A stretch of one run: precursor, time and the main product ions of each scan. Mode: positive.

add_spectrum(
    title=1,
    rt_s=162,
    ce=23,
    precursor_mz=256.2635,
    msms={
    228.9601: 0.01,
    256.2632: 1.00
}
)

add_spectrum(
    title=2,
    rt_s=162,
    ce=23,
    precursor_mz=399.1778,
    msms={
    65.9865: 0.03,
    85.0362: 0.03,
    122.9691: 0.03,
    155.0107: 0.03,
    297.1292: 0.03,
    311.2347: 0.03,
    370.9891: 0.03,
    399.1776: 1.00
}
)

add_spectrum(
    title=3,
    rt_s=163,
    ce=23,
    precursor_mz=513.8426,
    msms={
    64.0135: 0.79,
    84.0405: 0.78,
    128.9916: 0.86,
    136.9741: 0.76,
    184.9156: 0.91,
    206.0635: 0.87,
    230.2311: 0.81,
    230.2460: 0.78,
    254.7217: 0.77,
    256.8665: 0.82,
    266.1956: 0.79,
    272.0979: 0.68,
    306.1841: 0.79,
    485.5808: 1.00
}
)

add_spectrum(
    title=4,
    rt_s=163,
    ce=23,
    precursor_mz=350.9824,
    msms={
    199.9173: 0.53,
    223.1934: 0.54,
    228.9694: 1.00,
    335.0748: 0.52
}
)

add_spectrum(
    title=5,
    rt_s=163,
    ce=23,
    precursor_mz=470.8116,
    msms={
    64.9765: 0.47,
    165.8027: 0.46,
    166.1221: 0.49,
    202.0892: 1.00
}
)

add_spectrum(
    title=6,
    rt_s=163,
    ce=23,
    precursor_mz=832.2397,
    msms={
    203.0850: 0.36,
    228.9673: 0.14,
    239.0951: 0.15,
    281.0506: 0.15,
    282.8852: 0.08,
    299.0625: 0.33,
    355.0702: 1.00,
    359.0297: 0.16,
    415.0377: 0.18,
    429.0899: 0.16,
    715.4847: 0.08
}
)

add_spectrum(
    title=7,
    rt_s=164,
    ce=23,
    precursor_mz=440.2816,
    msms={
    52.0292: 0.29,
    57.9062: 0.28,
    59.0011: 0.27,
    63.0159: 0.26,
    75.1069: 0.25,
    108.8986: 0.24,
    129.9270: 0.27,
    228.9696: 0.38,
    236.3004: 0.28,
    267.7900: 0.31,
    311.1299: 1.00,
    408.7849: 0.28
}
)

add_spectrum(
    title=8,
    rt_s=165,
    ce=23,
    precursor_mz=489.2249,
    msms={
    228.9670: 0.08,
    231.8828: 0.06,
    238.9245: 0.06,
    276.7928: 0.07,
    331.8827: 0.06,
    400.9839: 0.08,
    489.2200: 1.00
}
)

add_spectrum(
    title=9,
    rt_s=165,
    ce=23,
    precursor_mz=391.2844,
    msms={
    55.0150: 0.49,
    68.9778: 0.53,
    106.1374: 0.47,
    142.9622: 0.52,
    202.0893: 1.00,
    228.9671: 0.94
}
)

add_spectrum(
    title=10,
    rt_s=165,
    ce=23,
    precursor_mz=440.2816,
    msms={
    157.1822: 0.80,
    166.7912: 0.89,
    290.0099: 1.00,
    361.7809: 0.96
}
)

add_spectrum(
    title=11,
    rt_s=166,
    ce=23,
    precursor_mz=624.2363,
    msms={
    66.0543: 0.46,
    87.0125: 0.46,
    170.9717: 0.50,
    202.0893: 0.83,
    228.9682: 1.00,
    235.0630: 0.45,
    266.0628: 0.47
}
)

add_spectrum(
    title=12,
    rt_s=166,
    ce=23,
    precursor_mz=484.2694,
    msms={
    68.9364: 0.42,
    158.1916: 0.44,
    178.0330: 0.42,
    202.0659: 0.88,
    228.9626: 0.48,
    474.0375: 0.37,
    484.2754: 1.00
}
)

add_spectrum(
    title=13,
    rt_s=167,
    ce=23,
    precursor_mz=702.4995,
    msms={
    87.0441: 1.00,
    117.0912: 0.65,
    202.0892: 0.77,
    383.3530: 0.51,
    394.3195: 0.52,
    537.7426: 0.49
}
)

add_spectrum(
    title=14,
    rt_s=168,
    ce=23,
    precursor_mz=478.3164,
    msms={
    74.9053: 0.47,
    114.0689: 0.51,
    200.0614: 0.55,
    202.0894: 1.00,
    217.2582: 0.46
}
)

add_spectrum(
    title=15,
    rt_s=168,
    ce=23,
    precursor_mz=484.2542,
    msms={
    51.9403: 0.52,
    57.9641: 0.57,
    70.0841: 0.63,
    228.9630: 1.00,
    259.2171: 0.54,
    400.7452: 0.57,
    429.7984: 0.59,
    458.9317: 0.58
}
)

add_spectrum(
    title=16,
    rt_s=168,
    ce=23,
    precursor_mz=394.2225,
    msms={
    81.9766: 0.44,
    86.9652: 0.37,
    183.2223: 0.57,
    225.1120: 1.00,
    318.7914: 0.62,
    340.0378: 0.52,
    365.1604: 0.49,
    389.8552: 0.42
}
)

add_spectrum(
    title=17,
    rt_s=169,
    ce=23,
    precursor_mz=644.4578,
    msms={
    87.0441: 0.72,
    126.0434: 0.41,
    175.8927: 0.42,
    182.7965: 0.40,
    202.0659: 1.00,
    210.1017: 0.55,
    228.9667: 0.42,
    232.2258: 0.42,
    311.2045: 0.37,
    386.0749: 0.45
}
)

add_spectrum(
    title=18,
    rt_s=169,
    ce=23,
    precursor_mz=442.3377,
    msms={
    51.0310: 0.44,
    51.9787: 0.46,
    60.9693: 0.46,
    80.9478: 0.62,
    87.0158: 0.44,
    160.9281: 0.59,
    189.0745: 0.51,
    202.0893: 1.00,
    228.9643: 0.76
}
)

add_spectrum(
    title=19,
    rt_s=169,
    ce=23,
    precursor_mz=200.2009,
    msms={
    88.0758: 0.01,
    200.2009: 1.00
}
)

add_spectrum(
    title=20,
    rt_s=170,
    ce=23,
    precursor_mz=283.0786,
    msms={
    88.1202: 0.02,
    201.1858: 0.02,
    202.0659: 0.05,
    241.0682: 0.05,
    283.0784: 1.00
}
)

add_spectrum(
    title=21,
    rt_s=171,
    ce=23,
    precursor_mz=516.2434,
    msms={
    91.9702: 0.01,
    119.0227: 0.01,
    173.0245: 0.01,
    202.0777: 0.04,
    228.9587: 0.01,
    390.3879: 0.01,
    433.4797: 0.01,
    466.2492: 0.01,
    516.2431: 1.00
}
)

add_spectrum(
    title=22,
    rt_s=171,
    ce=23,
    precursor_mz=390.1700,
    msms={
    143.0865: 0.18,
    166.0645: 0.19,
    202.0778: 1.00,
    268.0966: 0.30,
    344.2671: 0.20,
    372.2500: 0.21
}
)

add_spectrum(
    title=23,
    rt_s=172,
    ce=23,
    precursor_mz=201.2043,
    msms={
    58.9260: 0.01,
    107.0850: 0.01,
    201.2044: 1.00
}
)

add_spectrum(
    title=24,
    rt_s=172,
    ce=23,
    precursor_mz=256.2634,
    msms={
    202.0776: 0.01,
    256.2633: 1.00
}
)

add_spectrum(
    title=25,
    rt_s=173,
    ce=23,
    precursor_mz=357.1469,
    msms={
    119.8521: 0.08,
    171.2085: 0.08,
    202.0777: 0.51,
    215.1085: 0.08,
    319.6831: 0.09,
    357.1469: 1.00
}
)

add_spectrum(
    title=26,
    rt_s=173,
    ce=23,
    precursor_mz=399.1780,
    msms={
    80.9478: 0.03,
    80.9670: 0.02,
    126.0196: 0.02,
    211.2628: 0.02,
    228.9600: 0.02,
    253.2996: 0.03,
    344.4280: 0.02,
    399.1776: 1.00
}
)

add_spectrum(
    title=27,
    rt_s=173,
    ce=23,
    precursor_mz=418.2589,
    msms={
    63.0200: 0.54,
    67.9318: 0.72,
    213.1664: 0.61,
    228.9634: 1.00,
    366.0823: 0.63
}
)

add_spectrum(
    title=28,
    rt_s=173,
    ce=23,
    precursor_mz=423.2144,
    msms={
    64.9635: 0.09,
    189.2164: 0.09,
    363.7892: 0.83,
    381.8004: 0.37,
    412.3028: 0.09,
    423.2136: 1.00
}
)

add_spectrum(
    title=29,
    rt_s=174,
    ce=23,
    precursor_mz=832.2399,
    msms={
    119.9046: 0.11,
    175.0025: 0.10,
    221.0844: 0.24,
    239.0953: 0.10,
    246.8634: 0.10,
    274.8923: 0.11,
    281.0515: 0.15,
    286.0397: 0.10,
    299.0624: 0.33,
    355.0696: 1.00,
    415.0358: 0.21,
    429.0876: 0.20,
    541.8989: 0.11,
    771.6791: 0.11
}
)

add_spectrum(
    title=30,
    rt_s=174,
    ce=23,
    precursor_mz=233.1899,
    msms={
    215.1797: 0.11,
    233.1898: 1.00
}
)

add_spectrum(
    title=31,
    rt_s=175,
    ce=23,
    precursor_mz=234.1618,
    msms={
    198.1854: 0.09,
    228.9677: 0.06,
    234.1617: 1.00
}
)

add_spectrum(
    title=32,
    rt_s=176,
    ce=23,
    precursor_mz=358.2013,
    msms={
    138.8784: 0.32,
    174.1315: 0.31,
    190.9298: 0.35,
    228.9656: 1.00,
    298.7136: 0.33,
    358.2045: 0.57
}
)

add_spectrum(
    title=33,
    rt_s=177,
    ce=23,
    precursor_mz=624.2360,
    msms={
    82.9224: 0.77,
    107.9478: 0.68,
    228.9674: 1.00,
    256.0496: 0.68,
    534.0951: 0.78
}
)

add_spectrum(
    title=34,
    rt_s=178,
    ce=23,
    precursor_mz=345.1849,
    msms={
    51.9943: 0.49,
    77.0131: 0.48,
    77.0663: 0.54,
    88.8910: 0.53,
    91.0912: 0.49,
    95.8762: 0.50,
    116.8673: 0.49,
    202.0893: 0.97,
    228.9677: 1.00,
    231.9550: 0.52
}
)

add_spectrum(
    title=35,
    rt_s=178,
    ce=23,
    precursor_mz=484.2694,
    msms={
    63.0892: 0.78,
    77.9781: 1.00,
    103.9904: 0.79,
    157.8240: 0.75,
    234.2045: 0.91,
    277.7242: 0.73,
    338.7774: 0.83,
    345.6757: 0.90,
    354.7953: 0.91,
    358.0479: 0.75,
    372.0067: 0.88
}
)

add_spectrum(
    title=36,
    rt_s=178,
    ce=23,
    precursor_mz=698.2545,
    msms={
    78.0513: 0.74,
    80.9478: 0.72,
    150.0530: 0.59,
    220.9600: 0.62,
    228.9655: 1.00,
    295.1045: 0.85,
    388.3577: 0.58,
    535.4051: 0.77
}
)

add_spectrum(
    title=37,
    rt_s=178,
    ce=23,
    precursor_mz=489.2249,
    msms={
    80.9476: 0.06,
    97.0129: 0.06,
    181.0506: 0.06,
    228.9653: 0.07,
    489.2248: 1.00
}
)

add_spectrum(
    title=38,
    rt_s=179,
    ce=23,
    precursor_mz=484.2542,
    msms={
    108.9174: 0.62,
    117.9647: 0.58,
    186.1655: 0.58,
    194.2173: 0.53,
    202.0893: 1.00
}
)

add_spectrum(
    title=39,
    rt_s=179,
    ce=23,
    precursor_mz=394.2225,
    msms={
    58.4016: 1.00,
    58.6627: 0.97,
    157.2874: 0.84,
    196.0058: 0.97
}
)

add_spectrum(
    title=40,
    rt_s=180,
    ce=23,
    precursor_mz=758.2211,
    msms={
    80.9479: 0.10,
    149.0450: 0.11,
    202.0891: 0.08,
    221.0848: 0.13,
    225.0437: 0.14,
    239.0951: 0.22,
    281.0504: 0.36,
    295.1034: 0.09,
    299.0618: 1.00,
    355.0697: 0.49,
    359.0277: 0.42,
    415.0368: 0.54,
    429.0885: 0.72,
    503.1074: 0.60
}
)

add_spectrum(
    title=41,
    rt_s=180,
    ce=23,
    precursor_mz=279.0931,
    msms={
    51.9792: 0.06,
    56.9838: 0.06,
    202.0894: 0.11,
    261.2215: 0.08,
    279.0933: 1.00
}
)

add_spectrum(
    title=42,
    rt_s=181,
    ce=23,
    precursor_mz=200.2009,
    msms={
    88.0757: 0.01,
    200.2008: 1.00
}
)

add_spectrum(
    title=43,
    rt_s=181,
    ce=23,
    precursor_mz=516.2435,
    msms={
    64.0178: 0.01,
    84.1211: 0.01,
    160.0907: 0.01,
    228.9686: 0.01,
    412.4759: 0.01,
    461.4015: 0.01,
    463.0305: 0.01,
    465.1263: 0.01,
    516.2427: 1.00
}
)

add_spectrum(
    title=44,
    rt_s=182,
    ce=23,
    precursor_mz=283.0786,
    msms={
    52.9781: 0.03,
    53.0700: 0.03,
    60.0684: 0.03,
    82.1103: 0.04,
    160.9419: 0.03,
    202.0894: 0.05,
    241.0685: 0.04,
    283.0787: 1.00
}
)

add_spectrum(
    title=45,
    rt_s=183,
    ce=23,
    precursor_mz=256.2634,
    msms={
    256.2633: 1.00
}
)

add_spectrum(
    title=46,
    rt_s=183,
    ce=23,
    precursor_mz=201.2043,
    msms={
    97.9326: 0.01,
    187.1681: 0.01,
    201.2044: 1.00
}
)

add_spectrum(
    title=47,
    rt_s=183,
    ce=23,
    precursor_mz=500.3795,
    msms={
    64.9296: 1.00,
    97.9953: 0.85,
    117.0911: 0.98,
    206.8547: 0.82,
    422.2383: 0.81
}
)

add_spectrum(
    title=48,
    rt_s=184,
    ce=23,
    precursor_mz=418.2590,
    msms={
    54.9533: 0.92,
    210.9990: 0.90,
    222.2658: 1.00,
    279.1834: 0.96,
    312.3788: 0.86
}
)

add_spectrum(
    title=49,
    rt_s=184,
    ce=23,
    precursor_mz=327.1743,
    msms={
    50.0384: 0.24,
    58.0843: 0.22,
    111.9566: 0.21,
    327.1738: 1.00
}
)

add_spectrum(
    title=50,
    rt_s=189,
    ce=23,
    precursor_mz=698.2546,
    msms={
    80.9477: 1.00,
    168.8166: 0.52,
    221.0848: 0.82,
    228.9627: 0.93,
    239.0947: 0.54,
    259.2078: 0.67,
    540.5161: 0.54,
    627.2272: 0.57,
    692.3688: 0.49
}
)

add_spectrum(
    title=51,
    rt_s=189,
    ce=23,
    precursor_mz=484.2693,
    msms={
    96.8666: 0.37,
    219.8418: 0.39,
    228.9726: 0.49,
    484.2753: 1.00
}
)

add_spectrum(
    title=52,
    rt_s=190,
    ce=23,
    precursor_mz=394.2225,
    msms={
    71.8835: 0.51,
    78.9160: 0.44,
    128.8503: 0.46,
    169.0451: 0.47,
    180.0332: 0.54,
    202.0893: 1.00,
    228.9616: 0.94
}
)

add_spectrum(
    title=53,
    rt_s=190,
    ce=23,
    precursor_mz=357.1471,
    msms={
    117.0539: 0.11,
    202.0893: 0.21,
    261.1779: 0.11,
    287.0059: 0.13,
    357.1463: 1.00
}
)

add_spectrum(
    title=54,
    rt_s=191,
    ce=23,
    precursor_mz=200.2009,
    msms={
    88.0758: 0.01,
    200.2008: 1.00
}
)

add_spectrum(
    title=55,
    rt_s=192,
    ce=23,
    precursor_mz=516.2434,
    msms={
    317.2496: 0.01,
    409.0631: 0.01,
    505.9150: 0.01,
    516.2430: 1.00
}
)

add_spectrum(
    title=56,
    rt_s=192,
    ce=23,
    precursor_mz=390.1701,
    msms={
    61.0707: 0.83,
    77.0716: 1.00,
    130.0278: 0.84,
    134.8469: 0.97,
    298.7443: 0.89
}
)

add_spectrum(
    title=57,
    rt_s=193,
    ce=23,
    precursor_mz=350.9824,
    msms={
    72.9082: 0.22,
    132.0697: 0.18,
    203.0850: 1.00,
    228.9580: 0.21,
    228.9704: 0.29,
    292.2131: 0.17
}
)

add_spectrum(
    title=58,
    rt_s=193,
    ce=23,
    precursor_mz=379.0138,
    msms={
    64.9928: 0.44,
    84.9293: 0.51,
    117.9603: 0.53,
    202.0893: 1.00
}
)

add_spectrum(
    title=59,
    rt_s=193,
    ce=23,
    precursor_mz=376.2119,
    msms={
    128.8340: 0.54,
    203.1738: 0.47,
    228.9667: 1.00,
    329.7787: 0.54
}
)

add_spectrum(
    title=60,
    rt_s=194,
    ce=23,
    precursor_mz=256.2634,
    msms={
    256.2632: 1.00
}
)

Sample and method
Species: Homo sapiens
Instrument: Thermo Orbitrap Exploris 240
Preparation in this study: Cells washed with PBS, scraped in cold 50% methanol, lipids extracted twice with chloroform, dried, resuspended in methanol:chloroform:isopropanol 1:1:1; reverse-phase C18 UHPLC, Orbitrap Exploris 240, positive mode, full scan with dd-MS2.
Study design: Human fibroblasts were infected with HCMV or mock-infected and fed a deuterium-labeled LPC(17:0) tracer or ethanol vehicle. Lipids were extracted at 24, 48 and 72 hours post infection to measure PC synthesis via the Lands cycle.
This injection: treatment: mock infection; material: cultured fibroblast cells; time: 48 hours post infection; strain: HFF-hTERT fibroblasts
Title: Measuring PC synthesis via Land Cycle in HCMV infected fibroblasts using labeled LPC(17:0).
